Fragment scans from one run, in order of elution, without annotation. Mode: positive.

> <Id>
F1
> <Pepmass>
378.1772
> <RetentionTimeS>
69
# M/Z,INTENSITY %
105.0325,3
114.0656,100
115.0687,4
130.0480,5
137.0578,2
165.0553,2
183.0650,2
191.0690,4
197.1242,3
199.0897,2
200.0694,3
202.0460,47
202.0835,3
204.0991,3
268.1554,25

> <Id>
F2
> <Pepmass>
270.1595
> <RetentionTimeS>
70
# M/Z,INTENSITY %
74.0594,3
79.0539,3
91.0538,6
95.0476,3
98.0955,4
107.0477,6
109.0639,3
116.1058,6
117.0684,3
119.0489,7
123.0429,2
133.0633,2
135.0435,3
137.0590,7
145.0639,100
146.0673,13
162.0912,3
163.0494,16
163.0743,5
165.0540,26
166.0574,4
179.0683,2
191.0696,43
192.0720,5
226.1068,13
227.1106,2
250.1444,2
268.1541,35

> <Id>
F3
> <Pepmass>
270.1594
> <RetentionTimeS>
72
# M/Z,INTENSITY %
74.0602,2
79.0539,2
91.0535,6
95.0485,3
98.0957,4
107.0483,3
109.0641,5
116.1057,6
117.0687,3
119.0480,6
123.0432,3
133.0619,3
137.0588,8
145.0638,100
146.0674,12
162.0901,3
163.0493,14
163.0737,3
165.0538,29
166.0578,3
191.0699,42
192.0726,6
226.1070,12
227.1102,2
250.1413,2
268.1538,42

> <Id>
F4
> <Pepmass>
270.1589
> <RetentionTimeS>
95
# M/Z,INTENSITY %
74.0600,3
79.0533,3
91.0534,4
95.0490,3
98.0955,4
107.0477,5
109.0642,4
115.0527,2
116.1061,7
117.0685,5
119.0480,6
123.0420,3
133.0663,4
137.0584,8
145.0639,100
146.0676,12
162.0900,2
163.0495,15
163.0751,4
165.0538,31
191.0696,48
192.0728,6
226.1074,13
250.1428,3
268.1543,37

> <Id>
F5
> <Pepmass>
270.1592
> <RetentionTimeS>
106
# M/Z,INTENSITY %
74.0597,3
79.0541,2
91.0531,5
95.0492,2
98.0952,4
107.0491,3
109.0643,3
115.0534,2
116.1055,6
117.0679,5
119.0485,6
123.0424,3
133.0626,3
137.0586,9
145.0637,100
146.0669,12
163.0497,13
163.0743,4
165.0537,31
166.0572,3
179.0697,3
191.0698,42
192.0728,7
226.1071,13
227.1110,2
250.1447,2
268.1535,34

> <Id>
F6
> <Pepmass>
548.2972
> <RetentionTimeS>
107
# M/Z,INTENSITY %
116.1055,3
123.0518,4
130.0496,3
169.0579,2
270.0724,7
284.1855,90
285.1888,16
286.1909,2
287.1003,100
288.1027,10

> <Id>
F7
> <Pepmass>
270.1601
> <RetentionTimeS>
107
# M/Z,INTENSITY %
74.0591,2
79.0534,2
91.0533,6
98.0959,4
107.0479,5
109.0644,2
116.1056,6
117.0693,5
119.0484,8
133.0640,3
135.0431,3
137.0590,9
145.0640,100
146.0675,13
163.0493,15
163.0758,5
165.0544,31
166.0571,4
179.0709,3
191.0697,48
192.0733,7
226.1069,12
227.1118,2
250.1437,2
268.1542,37

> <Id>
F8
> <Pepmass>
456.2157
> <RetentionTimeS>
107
# M/Z,INTENSITY %
97.0663,4
115.0746,17
116.1098,4
130.0485,9
175.0780,100
176.0793,12
177.0742,5
191.0673,5
192.1028,14
268.1555,16
278.1424,5
284.1827,13

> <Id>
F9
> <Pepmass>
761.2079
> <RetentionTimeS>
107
# M/Z,INTENSITY %
232.9859,14
259.0755,3
268.1517,3
277.0863,4
284.1864,23
285.1949,4
287.0990,100
288.1021,13
309.0820,26
553.1905,5

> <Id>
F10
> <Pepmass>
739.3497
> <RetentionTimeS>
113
# M/Z,INTENSITY %
116.1047,2
268.1543,64
269.1556,11
270.1620,2
284.1858,100
285.1890,14

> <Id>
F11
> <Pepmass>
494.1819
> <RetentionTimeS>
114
# M/Z,INTENSITY %
116.1057,6
264.9445,2
268.1541,11
269.1539,2
284.1865,100
285.1890,19
286.1954,4
287.1125,3
287.1947,3
306.1762,2

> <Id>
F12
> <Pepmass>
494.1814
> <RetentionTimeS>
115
# M/Z,INTENSITY %
116.1066,8
224.1264,4
226.1025,4
268.1537,32
269.1540,5
284.1502,4
284.1847,100
285.1848,13
286.1852,6

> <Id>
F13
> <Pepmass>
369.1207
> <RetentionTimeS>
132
# M/Z,INTENSITY %
95.0484,3
117.0340,9
130.0647,21
131.0676,3
141.0173,3
145.0268,54
146.0302,9
149.0587,19
150.0658,2
176.0710,15
177.0534,100
177.1001,3
178.0579,11
191.0784,5
192.0996,2
193.0498,11
193.0811,3
194.0821,2
195.1004,3
284.0475,2

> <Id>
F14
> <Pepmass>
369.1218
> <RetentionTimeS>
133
# M/Z,INTENSITY %
81.0350,4
103.0394,7
117.0327,12
130.0638,57
141.0175,5
145.0275,55
146.0299,7
147.0922,4
149.0574,13
163.0346,8
175.0788,4
176.0684,15
177.0534,100
177.1046,6
178.0564,14
190.0884,7
192.0632,6
193.0491,24
193.0872,4
195.1137,18
270.0820,4

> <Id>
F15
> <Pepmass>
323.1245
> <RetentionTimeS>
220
# M/Z,INTENSITY %
108.0782,7
111.0538,6
115.0555,5
135.0763,4
137.0950,7
152.0588,7
153.0654,6
154.0733,6
157.0500,7
162.0208,7
165.0646,8
165.0917,47
166.0920,6
178.0756,12
179.0710,8
180.0796,50
181.0831,14
190.0641,33
191.0681,9
192.0776,20
193.0803,5
196.0743,5
205.0743,8
206.0836,39
207.0906,100
208.0886,10
235.0972,12

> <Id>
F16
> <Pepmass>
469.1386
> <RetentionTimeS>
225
# M/Z,INTENSITY %
86.0955,7
119.0859,6
137.0587,13
141.0190,14
151.0748,9
153.1260,5
159.0261,5
161.1322,5
168.0762,4
180.0809,17
190.0645,12
194.0719,22
195.0735,11
195.0892,13
196.0731,8
205.0749,4
206.0824,7
207.0912,57
208.0634,4
208.0947,6
221.0732,5
222.0786,6
222.1614,4
223.0863,100
224.0880,15
232.0897,4
233.1256,5
235.0961,16
237.1850,5
251.0933,21
252.0924,5
278.1750,94
279.1720,14
290.1743,52
291.1754,17
293.1727,13

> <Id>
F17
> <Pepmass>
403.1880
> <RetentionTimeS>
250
# M/Z,INTENSITY %
207.0909,3
258.0307,21
286.0260,100
318.0523,22
331.2092,4
364.0935,4

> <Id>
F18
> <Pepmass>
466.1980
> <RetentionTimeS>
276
# M/Z,INTENSITY %
107.0811,6
121.0981,5
123.0430,100
133.1004,4
135.1153,20
141.0162,12
149.1282,5
151.1514,4
153.1257,13
159.1175,5
163.0885,4
170.1518,17
171.1613,4
201.1558,5
205.1977,5
213.1647,7
215.1440,4
255.1907,4
269.2278,8
285.1274,8
289.1761,11
290.1745,5
291.1904,6
292.1908,9
304.1155,5
332.1373,5
353.2460,5
388.1741,4
391.1508,7
406.1776,17
407.1764,7
446.2122,5
449.1743,7
451.1770,6
463.2677,7
466.1921,8

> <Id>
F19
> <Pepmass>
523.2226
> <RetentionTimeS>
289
# M/Z,INTENSITY %
192.0800,26
193.0854,11
207.0905,100
208.1029,20
209.1061,7
210.0901,20
233.1065,60
234.1121,19
247.1230,24
248.1299,23
249.1368,65
250.1408,12
255.2103,11
258.1011,14
291.1486,26
292.1520,8
319.1546,69
320.1591,12
322.1339,9
333.0915,7
339.1599,34
340.1601,9
346.0973,21
348.0961,10
360.1264,20
372.1132,9
375.1370,50
376.1405,16
377.1348,17
378.1357,10
401.1528,17
403.1467,7
459.1896,9
487.1994,40
488.2029,13
489.1972,11

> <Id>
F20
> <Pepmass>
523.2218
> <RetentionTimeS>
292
# M/Z,INTENSITY %
178.0775,15
179.0836,4
180.0786,5
191.0730,18
192.0800,33
193.0661,4
193.0863,9
194.0955,4
195.0804,5
206.0934,6
207.0913,69
208.0951,12
210.0898,8
233.1067,100
234.1112,18
235.0974,97
236.1004,15
247.1223,22
249.1018,5
249.1362,12
291.1495,68
292.1533,16
319.1553,67
320.1580,11
346.1241,7
359.1137,6
360.1249,6
364.1341,14
366.1315,5
377.1304,6
378.1324,7
401.1514,6
419.1634,9
459.1955,4
461.1862,10
477.2067,9

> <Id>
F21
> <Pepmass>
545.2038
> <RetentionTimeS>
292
# M/Z,INTENSITY %
168.0076,2
313.1302,3
367.2842,3
404.1263,100
405.1294,34
406.1257,36
407.1278,8
418.1300,4
420.1305,3
489.1929,6
517.1938,3
519.1931,3
543.3190,3
545.2010,9

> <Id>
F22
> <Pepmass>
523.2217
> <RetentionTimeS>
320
# M/Z,INTENSITY %
178.0764,23
179.0831,8
180.0817,5
191.0724,19
192.0797,31
193.0851,6
206.0915,5
207.0910,78
208.0944,12
233.1067,100
234.1097,21
235.0977,75
236.0997,10
247.1226,6
249.1391,13
291.1493,40
292.1519,7
319.1553,41
320.1584,9
329.0715,5
330.0799,8
339.1601,10
346.1218,15
358.1103,7
359.1168,11
360.1219,15
361.1151,6
375.1362,15
376.1341,4
377.1342,6
378.1382,4
401.1523,28
402.1564,8
403.1486,11
419.1648,7
421.1555,5

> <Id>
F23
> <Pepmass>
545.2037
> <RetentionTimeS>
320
# M/Z,INTENSITY %
178.0766,3
326.1029,3
332.0687,100
333.0715,26
334.0674,35
335.0724,7
346.0724,33
347.0764,7
348.0681,9
349.0753,3
362.0768,3
389.0907,3
403.0948,4
404.1269,67
405.1297,16
406.1239,23
407.1224,2
417.1360,10
418.1360,6
419.1320,4
445.1402,22
446.1420,13
447.1396,10
448.1436,4
473.1459,30
474.1472,9
475.1477,7
517.1984,5
519.1993,3
545.2050,13

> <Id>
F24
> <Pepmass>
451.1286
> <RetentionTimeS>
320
# M/Z,INTENSITY %
95.0869,5
133.0983,7
135.1149,10
145.1006,5
147.1180,8
149.1301,5
161.1300,12
175.1466,7
178.0751,12
179.0839,8
180.0815,47
181.0839,7
189.1618,6
190.0651,25
191.0652,8
192.0670,11
201.1621,7
205.0781,8
206.0832,27
207.0907,100
208.0956,8
213.1651,5
215.1766,9
229.1540,6
235.0968,15
255.2112,7
321.2585,19
322.2633,7
339.2689,14
340.2753,7
414.3023,28
431.2370,14
449.2528,47

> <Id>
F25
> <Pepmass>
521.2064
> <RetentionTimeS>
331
# M/Z,INTENSITY %
82.0659,2
165.0689,2
180.0793,8
192.0795,24
193.0865,13
194.0961,6
206.0876,4
207.0910,100
208.1007,19
209.1064,8
210.0913,21
211.0947,4
216.0783,2
218.0875,3
220.1123,3
232.1011,9
233.1064,55
234.1133,19
235.0954,7
246.1166,6
247.1219,27
248.1288,28
249.1375,47
250.1400,10
273.1385,3
290.1447,3
291.1480,28
292.1544,5
319.1550,82
320.1567,15
350.1460,3
391.1300,4

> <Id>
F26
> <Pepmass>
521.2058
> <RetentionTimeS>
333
# M/Z,INTENSITY %
192.0788,34
193.0874,20
207.0913,100
208.1076,19
209.1039,8
210.0926,20
219.0841,5
220.1156,5
221.1031,5
231.1035,5
232.0979,5
233.1057,60
234.1114,13
235.1013,16
247.1215,33
248.1264,35
249.1380,54
250.1379,10
290.1460,7
291.1469,33
292.1543,7
319.1544,72
320.1570,16
350.1200,4

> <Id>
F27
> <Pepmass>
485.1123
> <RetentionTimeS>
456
# M/Z,INTENSITY %
80.9474,2
89.0600,3
123.0405,2
133.0855,2
223.0596,3
224.0633,2
225.0413,3
226.0481,2
227.0392,4
283.1768,2
300.0551,2
301.0568,3
485.1128,100

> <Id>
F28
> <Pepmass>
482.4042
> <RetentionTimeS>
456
# M/Z,INTENSITY %
133.0846,7
167.0566,7
168.0554,7
207.0306,16
208.0295,6
223.0644,100
224.0605,18
225.0423,74
226.0428,15
227.0356,13
267.0000,5
281.0508,34
282.0503,6
283.0522,4
285.0091,14
297.0832,5
299.0607,89
300.0612,23
301.0573,15
302.0707,5
355.0745,9
356.0757,6
357.0642,5

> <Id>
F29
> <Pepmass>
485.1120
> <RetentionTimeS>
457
# M/Z,INTENSITY %
133.0851,8
223.0613,7
225.0612,9
301.0572,5
485.1135,100

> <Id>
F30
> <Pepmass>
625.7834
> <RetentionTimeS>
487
# M/Z,INTENSITY %
99.0818,3
115.0774,5
117.0904,7
133.0891,5
157.1240,5
175.1312,6
177.1131,5
253.1085,3
477.9843,8
478.9897,5
540.0051,5
541.0079,6
622.0292,29
623.0344,100
624.0354,19

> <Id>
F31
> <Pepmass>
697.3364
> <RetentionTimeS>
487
# M/Z,INTENSITY %
147.1148,3
293.1691,3
337.0211,7
393.0879,11
394.0939,3
525.1821,19
526.1891,4
581.2444,100
582.2420,19
637.3065,54
638.3107,17
659.2837,27
660.2853,5

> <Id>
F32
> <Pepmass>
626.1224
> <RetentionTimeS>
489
# M/Z,INTENSITY %
133.0849,6
175.1299,8
211.0896,6
456.9924,5
477.9999,6
479.0005,8
541.0017,13
622.0321,5
623.0296,100
624.0366,25

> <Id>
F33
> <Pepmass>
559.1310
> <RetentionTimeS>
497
# M/Z,INTENSITY %
73.0469,2
209.0273,1
223.0635,3
224.0631,3
225.0571,3
226.0379,1
227.0402,2
229.0366,1
266.9990,1
268.0037,1
268.9971,1
281.0524,1
282.0392,1
283.0444,1
284.0449,1
285.0102,2
286.0182,1
287.0078,2
288.0038,1
299.0619,2
300.0630,2
301.0591,3
355.0638,1
356.0700,2
357.0672,5
358.0691,1
359.0647,1
361.0313,1
559.1312,100

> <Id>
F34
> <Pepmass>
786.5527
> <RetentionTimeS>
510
# M/Z,INTENSITY %
117.0893,7
123.0418,6
133.0844,6
184.0726,100
185.0765,5
186.0720,5
197.0736,5
605.5474,24
784.5822,13

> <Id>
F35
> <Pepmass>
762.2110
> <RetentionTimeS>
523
# M/Z,INTENSITY %
117.0918,8
123.0413,12
175.1304,7
177.1156,8
184.0445,5
184.0727,100
185.0749,9
233.1740,8
311.1448,6
645.1647,7
701.2345,10
723.2045,11

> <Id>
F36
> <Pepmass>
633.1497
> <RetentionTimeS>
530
# M/Z,INTENSITY %
73.0458,1
91.0575,1
167.0547,1
223.0634,3
224.0627,1
225.0453,2
226.0450,1
227.0404,1
266.9987,1
268.9929,1
281.0490,1
283.0484,1
285.0073,2
286.0062,1
287.0074,2
288.0091,1
299.0631,3
300.0630,2
301.0583,2
302.0559,1
343.0166,1
355.0690,3
356.0691,4
357.0674,7
358.0668,2
359.0251,1
359.0684,1
360.0295,1
361.0275,3
372.1003,1
373.0995,1
374.1006,1
431.0830,1
633.1502,100

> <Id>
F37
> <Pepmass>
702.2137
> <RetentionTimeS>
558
# M/Z,INTENSITY %
73.0470,10
91.0551,3
149.0436,8
167.0545,10
223.0638,37
224.0631,8
225.0417,16
226.0470,3
239.0933,5
266.9982,9
281.0508,14
282.0535,4
285.0100,32
286.0097,7
287.0120,3
297.0817,9
299.0607,50
300.0609,13
301.0589,8
341.0189,13
343.0153,3
355.0702,100
356.0703,35
357.0683,18
358.0642,4
359.0278,45
360.0279,13
361.0246,9
371.1009,26
372.1006,11
373.0934,8
415.0346,3
429.0892,18
430.0888,11
431.0922,3
445.1209,7

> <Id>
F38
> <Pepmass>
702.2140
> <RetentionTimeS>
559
# M/Z,INTENSITY %
73.0471,9
91.0564,3
123.0414,5
149.0466,7
167.0544,9
197.0761,3
223.0643,43
224.0649,9
225.0433,21
255.1196,4
266.9982,9
281.0515,14
282.0529,6
285.0081,31
286.0082,4
297.0850,12
299.0599,32
300.0643,11
303.0176,4
329.1622,6
341.0154,14
342.0208,5
355.0683,100
356.0705,29
357.0687,23
358.0689,4
359.0290,36
360.0280,9
361.0225,7
371.1018,20
372.1019,9
373.0959,6
429.0898,22
430.0887,11
431.0906,3
445.1214,6

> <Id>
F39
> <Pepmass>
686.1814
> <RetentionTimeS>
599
# M/Z,INTENSITY %
123.0407,9
137.0540,7
179.0670,9
181.0829,8
209.0773,14
223.0620,77
224.0635,12
225.0424,49
227.0399,7
237.1094,8
239.0859,7
255.1181,8
266.9926,7
267.1201,7
279.1150,6
281.0502,25
285.0099,17
297.0816,9
298.0863,14
299.0610,68
300.0600,17
301.0603,12
341.0204,8
341.1570,7
355.0695,100
356.0746,25
357.0712,19
359.0259,26
371.1017,16
372.1058,7
425.2033,7
429.0891,12
431.0882,8
683.3284,7
683.6314,16
684.6315,13

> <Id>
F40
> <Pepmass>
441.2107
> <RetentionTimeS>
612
# M/Z,INTENSITY %
121.0620,45
123.0417,98
125.0239,44
137.0556,89
165.0525,67
165.0897,69
177.0877,41
179.0703,82
181.0815,63
195.0989,45
197.0773,91
209.0793,100
209.1174,51
219.1083,45
221.1162,60
223.0963,56
233.1887,43
235.1263,71
237.1096,67
251.0864,61
253.1440,50
255.1183,42
267.1311,44
295.1479,71
315.1767,55
439.2370,41

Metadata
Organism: Homo sapiens
Acquired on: maXis
This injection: material: urine; treatment: storage in freezer for 3 months
Data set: Urine Storage Study 5.16.22
Tags: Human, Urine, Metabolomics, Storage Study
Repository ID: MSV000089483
